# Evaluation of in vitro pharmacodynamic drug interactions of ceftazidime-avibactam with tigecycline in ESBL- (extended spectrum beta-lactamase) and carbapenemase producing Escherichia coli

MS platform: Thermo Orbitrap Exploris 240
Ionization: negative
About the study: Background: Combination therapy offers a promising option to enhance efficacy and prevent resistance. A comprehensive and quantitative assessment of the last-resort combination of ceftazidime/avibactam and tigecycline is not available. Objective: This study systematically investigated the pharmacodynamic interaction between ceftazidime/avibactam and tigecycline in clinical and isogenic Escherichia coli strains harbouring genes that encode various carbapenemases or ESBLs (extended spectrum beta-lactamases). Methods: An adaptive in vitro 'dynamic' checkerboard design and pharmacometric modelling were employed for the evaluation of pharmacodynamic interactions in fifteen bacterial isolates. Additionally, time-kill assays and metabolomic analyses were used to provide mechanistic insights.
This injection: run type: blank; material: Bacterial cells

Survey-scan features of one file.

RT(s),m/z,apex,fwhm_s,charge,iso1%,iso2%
89,685.4626,5.9e4,12,-,-,-
89,311.2957,5.9e4,10,-,-,-
89,680.4702,5.8e4,9,-,-,-
89,367.1091,5.5e4,4,-,-,-
89,192.1158,5.4e4,4,-,-,-
89,272.2316,4.5e4,9,-,-,-
89,361.1643,4.5e4,5,-,-,-
90,220.1466,6.4e5,5,1,8,-
90,391.1536,2.7e5,5,1,22,-
90,149.0470,2.0e5,8,-,-,-
90,165.0783,1.5e5,15,-,-,-
90,111.0201,1.3e5,11,-,-,-
90,282.1112,1.0e5,4,-,-,-
90,282.0986,9.8e4,6,-,-,-
90,369.3017,8.8e4,11,-,-,-
90,96.0092,8.7e4,15,-,-,-
90,176.0579,8.0e4,15,-,-,-
90,430.2356,7.9e4,3,-,-,-
90,210.8613,7.1e4,3,-,-,-
90,265.1209,6.3e4,4,-,-,-
90,248.9734,6.2e4,29,-,-,-
90,180.0417,5.7e4,7,-,-,-
90,242.1162,4.7e4,4,-,-,-
90,283.1376,4.6e4,4,-,-,-
90,374.2093,4.5e4,2,-,-,-
90,69.0095,4.8e5,7,-,-,-
90,161.0471,1.6e5,5,-,-,-
90,75.0088,1.2e5,23,-,-,-
90,156.9988,9.5e4,11,-,-,-
90,674.9704,8.4e4,4,-,-,-
90,208.8641,7.1e4,4,-,-,-
90,339.1639,3.8e4,4,-,-,-
91,673.4627,2.7e5,22,-,-,-
91,211.0954,2.1e5,3,-,-,-
91,159.0314,1.1e5,14,-,-,-
91,309.1533,1.1e5,9,-,-,-
91,227.0692,1.1e5,3,-,-,-
91,225.0803,9.6e4,2,-,-,-
91,63.9927,9.0e4,23,-,-,-
91,250.0848,8.4e4,3,-,-,-
91,267.1968,8.4e4,4,-,-,-
91,335.1535,8.1e4,2,-,-,-
91,321.2107,6.0e4,21,-,-,-
91,270.1112,5.9e4,4,-,-,-
91,277.1847,5.3e4,11,-,-,-
91,241.1812,5.1e4,7,-,-,-
91,186.1584,4.2e4,5,-,-,-
92,309.1704,7.6e5,6,1,20,-
92,687.4779,2.8e5,22,-,-,-
92,701.4921,2.1e5,23,-,-,-
92,243.1967,1.4e5,8,-,-,-
92,229.0845,1.3e5,11,-,-,-
92,257.2124,7.5e4,8,-,-,-
92,281.1180,4.4e4,3,-,-,-
92,271.2281,2.4e5,13,-,-,-
92,341.2701,9.9e4,8,-,-,-
92,155.1079,9.6e4,5,-,-,-
92,325.1481,6.9e4,4,-,-,-
92,269.0856,5.4e4,3,-,-,-
93,98.0248,1.8e5,21,-,-,-
93,191.0576,6.4e4,5,-,-,-
93,61.9890,2.4e5,3,-,-,-
93,313.2387,1.1e5,9,-,-,-
93,201.0254,7.1e4,6,-,-,-
93,323.1896,6.4e4,5,-,-,-
93,88.0041,6.3e4,9,-,-,-
93,138.9878,4.9e4,7,-,-,-
94,283.2644,1.0e6,24,1,20,-
94,227.2018,5.8e5,24,-,-,-
94,241.1447,2.4e5,8,-,-,-
94,199.1705,2.2e5,23,-,-,-
94,355.1952,1.5e5,4,-,-,-
94,745.5021,1.4e5,4,1,41,-
94,337.2057,1.3e5,22,-,-,-
94,281.1430,1.3e5,4,-,-,-
94,337.2364,1.2e5,21,-,-,-
94,297.2436,9.9e4,24,-,-,-
94,61.9817,7.5e4,8,-,-,-
94,367.3588,7.1e4,21,-,-,-
94,358.9752,6.8e4,4,-,-,-
94,253.1057,6.8e4,4,-,-,-
94,118.9270,5.1e4,16,-,-,-
94,249.1496,4.3e4,4,-,-,-
95,107.0364,1.5e6,4,-,-,-
95,236.0965,5.2e5,4,-,-,-
95,185.1549,3.2e5,23,-,-,-
95,241.2175,3.1e5,24,-,-,-
95,295.1550,2.3e5,5,-,-,-
95,205.1599,2.2e5,22,-,-,-
95,239.1293,2.0e5,6,-,-,-
95,229.1811,1.6e5,6,-,-,-
95,61.9895,9.4e4,13,-,-,-
95,271.1189,8.9e4,6,-,-,-
95,761.5337,7.6e4,3,-,-,-
95,285.2074,7.3e4,7,-,-,-
95,389.2915,4.6e4,226,-,-,-
95,130.0412,5.5e5,4,-,-,-
95,747.5179,4.8e5,4,1,54,-
95,197.0796,3.0e5,3,-,-,-
95,279.1602,2.8e5,4,-,-,-
95,719.4865,2.4e5,4,1,45,-
95,341.1796,2.4e5,3,-,-,-
95,82.0299,2.4e5,4,-,-,-
95,773.5329,2.2e5,6,1,52,-
95,349.1330,1.6e5,3,-,-,-
95,249.1532,1.4e5,4,-,-,-
95,138.0674,1.4e5,4,-,-,-
95,391.1801,1.0e5,4,-,-,-
95,74.0248,1.0e5,7,-,-,-
95,733.5023,9.2e4,5,-,-,-
95,247.1375,8.3e4,3,-,-,-
95,292.1920,7.6e4,23,-,-,-
95,397.3329,7.3e4,21,-,-,-
95,333.2075,5.2e4,6,-,-,-
95,392.9059,5.1e4,4,-,-,-
96,255.1240,1.6e6,4,1,14,-
96,92.0255,1.1e6,3,-,-,-
96,145.0521,1.1e6,4,-,-,-
96,99.0201,1.0e6,3,-,-,-
96,66.0098,9.3e5,3,-,-,-
96,133.0521,9.3e5,4,-,-,-
96,131.0364,9.0e5,3,-,-,-
96,90.0098,8.5e5,3,-,-,-
96,91.0302,8.0e5,4,-,-,-
96,109.0408,7.4e5,4,-,-,-
96,132.0569,6.4e5,4,-,-,-
96,124.0518,6.1e5,4,-,-,-
96,67.0302,6.0e5,4,-,-,-
96,69.0095,5.6e5,3,-,-,-
96,68.0142,5.3e5,4,-,-,-
96,120.0568,5.1e5,4,-,-,-
96,65.9986,5.1e5,3,-,-,-
96,118.0412,4.9e5,4,-,-,-
96,121.0521,4.8e5,4,-,-,-
96,82.0411,4.6e5,4,-,-,-
96,147.0678,4.5e5,4,-,-,-
96,122.0361,4.2e5,4,-,-,-
96,134.0362,3.1e5,4,-,-,-
96,136.0518,2.9e5,4,-,-,-
96,104.0255,2.8e5,3,-,-,-
96,205.0732,2.8e5,4,-,-,-
96,116.0255,2.3e5,4,-,-,-
96,148.0518,2.3e5,4,-,-,-
96,79.0302,2.2e5,4,-,-,-
96,105.0459,2.1e5,5,-,-,-
96,144.0569,2.0e5,6,-,-,-
96,215.1654,1.9e5,6,-,-,-
96,277.1445,1.8e5,4,-,-,-
96,110.0361,1.8e5,4,-,-,-
96,123.0565,1.8e5,6,-,-,-
96,95.0251,1.7e5,4,-,-,-
96,134.0599,1.7e5,2,-,-,-
96,84.0285,1.7e5,3,-,-,-
96,96.0568,1.7e5,4,-,-,-
96,150.0674,1.6e5,4,-,-,-
96,431.2444,1.6e5,5,-,-,-
96,146.0725,1.5e5,3,-,-,-
96,119.0364,1.4e5,4,-,-,-
96,148.0630,1.3e5,4,-,-,-
96,134.0725,1.2e5,4,-,-,-
96,309.1748,1.1e5,3,-,-,-
96,172.1426,9.6e4,24,-,-,-
96,135.0201,9.3e4,4,-,-,-
96,143.0364,9.1e4,3,-,-,-
96,182.9888,8.5e4,32,-,-,-
97,209.1548,1.7e6,4,1,13,-
97,269.1396,1.4e6,3,1,15,-
97,459.2060,1.1e6,2,-,-,-
97,321.1378,8.5e5,2,-,-,-
97,461.2944,8.5e5,2,-,-,-
97,420.9757,7.1e5,3,-,-,-
97,165.0228,6.7e5,3,-,-,-
97,201.1498,5.7e5,3,-,-,-
97,499.2370,5.3e5,3,-,-,-
97,267.0907,4.7e5,3,-,-,-
97,112.9857,4.7e5,4,-,-,-
97,273.1344,4.2e5,3,-,-,-
97,285.1345,4.0e5,3,-,-,-
97,194.9739,3.7e5,4,-,-,-
97,489.3255,3.4e5,2,-,-,-
97,687.9802,3.1e5,23,-,-,-
97,327.1638,2.9e5,3,-,-,-
97,199.1342,2.5e5,3,-,-,-
97,700.9881,2.4e5,19,-,-,-
97,211.1341,2.2e5,4,-,-,-
97,183.1392,2.1e5,3,-,-,-
97,225.0078,2.1e5,3,-,-,-
97,287.2229,1.6e5,4,-,-,-
97,674.4671,1.5e5,3,-,-,-
97,256.1557,1.4e5,3,-,-,-
97,660.4565,1.1e5,3,-,-,-
97,196.9721,1.1e5,3,-,-,-
97,239.9702,1.0e5,4,-,-,-
97,257.1760,9.9e4,4,-,-,-
97,197.1548,9.1e4,8,-,-,-
97,243.1604,8.6e4,4,-,-,-
97,96.9697,7.9e4,25,-,-,-
97,178.9839,7.1e4,9,-,-,-
97,716.5232,1.6e6,3,1,38,10
97,123.9022,1.5e6,3,-,-,-
